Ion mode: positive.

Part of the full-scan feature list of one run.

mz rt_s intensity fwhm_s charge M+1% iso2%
616.541 952 5.8e1 18 - - -
577.514 952 4.7e1 10 - - -
644.574 952 4.4e1 5 - - -
530.446 952 1.4e1 5 - - -
644.561 953 4.6e1 12 - - -
637.591 953 3.7e1 9 - - -
186.979 953 2.7e1 3 - - -
704.643 953 2.7e1 5 - - -
223.991 953 2.2e1 4 - - -
545.455 953 1.7e1 7 - - -
124.093 953 9.4e0 4 - - -
605.542 953 4.8e1 3 - - -
575.496 953 2.6e1 2 - - -
498.474 953 2.6e1 4 - - -
700.608 953 2.5e1 6 - - -
509.458 953 2.3e1 4 - - -
391.262 953 7.8e0 7 - - -
534.464 954 5.3e1 5 - - -
675.612 954 3.6e1 3 - - -
673.599 954 3.2e1 6 - - -
647.583 954 4.6e1 6 - - -
182.192 954 1.6e1 10 - - -
428.275 954 7.3e0 4 - - -
602.529 955 4.7e1 4 - - -
496.457 955 4.1e1 16 - - -
182.965 955 3.3e1 5 - - -
542.535 955 3.0e1 11 - - -
383.268 955 2.4e1 5 - - -
716.664 955 2.4e1 5 - - -
507.245 955 2.3e1 6 - - -
184.989 955 5.8e1 3 - - -
603.526 955 4.1e1 16 - - -
532.465 955 1.9e1 3 - - -
676.624 956 5.0e1 19 - - -
649.606 956 4.5e1 6 - - -
633.567 956 4.2e1 4 - - -
670.589 956 3.5e1 7 - - -
573.479 956 2.8e1 6 - - -
740.636 956 1.8e1 3 - - -
102.094 956 1.8e1 3 - - -
507.449 956 1.5e1 7 - - -
563.505 956 3.9e1 11 - - -
631.547 956 3.5e1 5 - - -
413.252 956 3.4e1 6 - - -
704.662 956 3.1e1 7 - - -
539.507 956 2.9e1 5 - - -
683.576 956 1.9e1 6 - - -
509.467 956 1.4e1 4 - - -
485.451 956 1.2e1 3 - - -
660.587 957 5.4e1 6 - - -
678.648 957 5.3e1 4 - - -
610.592 957 5.1e1 5 - - -
637.604 957 3.4e1 2 - - -
525.485 957 2.9e1 10 - - -
639.621 957 2.5e1 3 - - -
535.467 957 2.4e1 4 - - -
511.457 957 2.0e1 3 - - -
443.320 957 2.0e1 4 - - -
487.336 957 1.8e1 4 - - -
756.678 957 1.5e1 5 - - -
599.604 957 1.4e1 4 - - -
171.153 957 1.0e1 5 - - -
593.547 957 5.5e1 7 - - -
688.627 957 4.5e1 8 1 55 95
657.573 957 3.3e1 5 - - -
158.969 957 1.7e1 5 - - -
754.652 957 1.7e1 4 - - -
265.953 957 1.5e1 4 - - -
695.556 957 1.1e1 2 - - -
680.655 958 3.2e1 4 - - -
146.982 958 3.1e1 17 - - -
629.537 958 2.6e1 5 - - -
285.290 958 2.4e1 5 - - -
142.994 958 2.2e1 4 - - -
510.471 958 4.6e1 9 - - -
419.297 958 1.2e1 4 - - -
664.621 959 5.8e1 12 1 68 -
614.518 959 4.4e1 6 - - -
397.267 959 4.2e1 3 - - -
702.636 959 3.7e1 8 - - -
141.001 959 3.7e1 4 - - -
677.628 959 3.5e1 12 - - -
575.503 959 3.2e1 9 - - -
506.444 959 2.7e1 12 - - -
684.598 959 2.6e1 5 - - -
245.874 959 1.6e1 3 - - -
770.695 959 1.3e1 4 - - -
217.099 959 1.0e1 11 - - -
600.508 959 3.3e1 11 - - -
338.328 959 2.4e1 9 - - -
427.275 959 2.3e1 4 - - -
729.646 959 2.0e1 3 - - -
182.185 959 2.0e1 6 - - -
533.457 959 1.9e1 13 - - -
686.625 960 4.2e1 6 - - -
647.575 960 3.7e1 10 - - -
551.510 960 3.6e1 7 - - -
671.568 960 2.5e1 5 - - -
471.329 960 1.9e1 5 - - -
102.136 960 1.6e1 4 - - -
507.434 960 1.4e1 4 - - -
136.027 960 1.4e1 13 - - -
397.277 960 5.0e1 6 1 42 -
652.623 960 4.9e1 5 - - -
565.516 960 4.6e1 4 - - -
560.486 960 4.1e1 9 - - -
651.614 960 3.9e1 8 - - -
589.504 960 3.5e1 10 - - -
486.461 960 1.7e1 3 - - -
740.659 960 1.4e1 3 - - -
526.502 961 5.6e1 15 - - -
595.555 961 4.9e1 11 - - -
635.587 961 4.2e1 4 - - -
553.509 961 4.0e1 3 - - -
528.519 961 2.6e1 12 - - -
656.567 961 4.4e1 12 - - -
546.470 961 3.4e1 8 - - -
644.575 962 5.3e1 5 - - -
652.636 962 5.0e1 4 - - -
140.997 962 3.7e1 8 - - -
597.576 962 3.1e1 9 - - -
628.553 962 2.9e1 3 - - -
245.882 962 1.0e1 4 - - -
567.525 962 5.1e1 4 - - -
686.606 962 4.0e1 12 - - -
577.508 962 3.9e1 5 - - -
702.630 962 3.8e1 5 - - -
649.593 962 3.5e1 3 - - -
569.537 962 3.2e1 5 - - -
103.965 962 2.3e1 19 - - -
284.282 962 2.3e1 5 - - -
492.437 962 2.0e1 5 - - -
186.148 962 1.1e1 6 - - -
623.573 963 5.0e1 4 - - -
561.483 963 2.8e1 4 - - -
100.018 963 1.6e1 6 - - -
522.471 964 4.3e1 11 - - -
718.662 964 2.9e1 10 1 74 -
484.476 964 2.1e1 6 - - -
513.488 964 1.8e1 11 - - -
760.691 964 1.7e1 3 - - -
301.128 964 1.5e1 4 - - -
690.628 964 5.5e1 3 - - -
672.586 964 4.2e1 12 - - -
583.552 964 3.0e1 6 - - -
455.252 964 8.2e0 5 - - -
651.619 965 4.5e1 6 - - -
441.293 965 4.3e1 6 - - -
551.498 965 3.0e1 3 - - -
549.486 965 2.8e1 4 - - -
527.515 965 1.6e1 4 - - -
593.541 965 5.0e1 6 - - -
534.473 965 4.3e1 10 - - -
663.619 965 3.9e1 7 - - -
661.582 965 3.4e1 5 - - -
716.652 965 2.6e1 5 - - -
186.984 965 2.6e1 4 - - -
518.446 965 2.6e1 6 - - -
625.602 965 2.4e1 3 - - -
229.138 965 2.2e1 3 - - -
646.583 966 6.0e1 8 - - -
588.515 966 5.5e1 6 - - -
638.610 966 5.4e1 14 - - -
676.630 966 4.6e1 6 - - -
586.493 966 3.1e1 6 - - -
708.679 966 2.8e1 5 - - -
782.693 966 1.4e1 4 - - -
165.992 966 1.3e1 5 - - -
674.611 966 5.3e1 11 - - -
659.583 966 3.5e1 8 - - -
587.497 967 2.5e1 5 - - -
171.148 967 1.2e1 4 - - -
619.555 967 5.1e1 9 - - -
565.507 967 4.7e1 5 - - -
603.516 967 3.8e1 9 - - -
103.962 967 2.6e1 6 - - -
182.189 967 1.6e1 10 - - -
567.319 967 1.2e1 3 - - -
540.509 968 5.4e1 6 - - -
560.484 968 4.3e1 10 - - -
535.476 968 3.3e1 3 - - -
508.459 968 3.0e1 6 - - -
575.491 968 2.7e1 4 - - -
701.623 968 2.5e1 7 - - -
591.526 968 5.4e1 13 - - -
551.498 968 3.7e1 19 - - -
146.986 968 2.9e1 6 - - -
541.524 968 2.7e1 4 - - -
215.124 968 2.6e1 7 - - -
703.646 968 2.3e1 8 - - -
684.598 968 2.3e1 5 - - -
735.707 968 1.2e1 4 - - -
605.540 969 5.0e1 18 - - -
143.961 969 4.9e1 19 - - -
614.530 969 3.5e1 5 - - -
570.471 969 2.2e1 5 - - -
182.961 969 1.9e1 4 - - -
658.584 969 5.6e1 23 - - -
644.566 969 5.3e1 15 - - -
704.639 969 4.1e1 8 - - -
